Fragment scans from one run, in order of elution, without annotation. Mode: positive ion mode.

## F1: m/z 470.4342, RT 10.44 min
strong (>30%): 84.0813 470.4333
medium (5-30%): 85.0235 204.0818 424.3967 467.4375 467.5407 468.4200
weak (<5%): 95.0843 105.0696 124.1174 172.0468 185.9444 188.0863 189.9593 194.1205 299.2413 307.8277 356.3297 378.3538 385.3137 420.2024 450.4126 457.3662 468.2669

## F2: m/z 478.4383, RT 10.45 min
strong (>30%): 478.4405
medium (5-30%): 476.4262
weak (<5%): 98.9860 162.1281 174.1348

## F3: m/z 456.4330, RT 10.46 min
strong (>30%): 85.0254 187.0334 213.2380 365.1992 453.4223 454.4328
medium (5-30%): 131.0864 333.1315 367.3035 386.3818 411.2616 436.4112 439.3370 453.9852

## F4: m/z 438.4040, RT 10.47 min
strong (>30%): 162.1292 436.3921
medium (5-30%): 87.0418 98.9815 150.1295 163.1313 176.1433 212.0878 227.2018 240.1749 308.2375 420.1867 422.3721
weak (<5%): 136.1107 201.1464 226.1612 242.1857 300.1191 328.8353 366.3106 391.3433 410.3879 423.3929 425.3862 435.3849 436.2894 436.4578

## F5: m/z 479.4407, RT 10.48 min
strong (>30%): 476.4259 479.4445
medium (5-30%): 477.4285
weak (<5%): 98.9838 149.1231 162.1323 311.1490 321.7751 349.2773 350.2905 435.3775 436.3090 464.3805 465.3852 475.7022 477.3546

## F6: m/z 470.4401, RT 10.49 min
strong (>30%): 84.0800 468.4210 470.4337
medium (5-30%): 467.4349 467.5356
weak (<5%): 123.1102 135.0977 144.1005 147.1163 180.8040 182.1555 200.1407 214.2484 229.1013 233.0731 276.2252 290.2269 292.3051 308.8362 312.2347 370.3464 379.3098 412.3818 413.2222 433.3812 467.6630 468.2826 468.5141

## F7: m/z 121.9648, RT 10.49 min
strong (>30%): 121.9659
medium (5-30%): 122.0960

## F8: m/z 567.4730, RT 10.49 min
strong (>30%): 567.4748
medium (5-30%): 137.1128 161.0678 172.0901 226.2613 238.1334 264.2833 266.2904 299.3044 301.2915 309.3260 310.3038 311.3111 312.3279 340.3560 398.3813 400.3138 481.4471 504.3862 530.5569 548.4465 548.4920 551.4595 553.4341 564.3825 564.4523 564.5215 565.5065 565.5573

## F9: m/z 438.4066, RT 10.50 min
strong (>30%): 438.4095
medium (5-30%): 436.3943
weak (<5%): 125.9725 136.1125 149.1220 150.1266 162.1282 163.1322 176.1439 177.1620 178.1616 188.1439 201.1480 240.1782 268.3060 308.2357 339.2907 345.9602 371.1887 422.3796

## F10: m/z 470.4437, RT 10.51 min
strong (>30%): 84.0807 470.4368
medium (5-30%): 227.2037 467.4409 467.5352 468.4209
weak (<5%): 157.1000 189.0977 227.1431 242.1973 244.2054 283.2658 286.2555 301.8629 315.2596 347.1803 428.4045 449.4010 452.4730 465.3080 468.3527 468.5625

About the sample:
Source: Homo sapiens
MS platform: maXis
Study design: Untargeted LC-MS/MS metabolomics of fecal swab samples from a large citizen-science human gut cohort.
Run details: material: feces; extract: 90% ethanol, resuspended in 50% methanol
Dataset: AmericanGut3K dataset
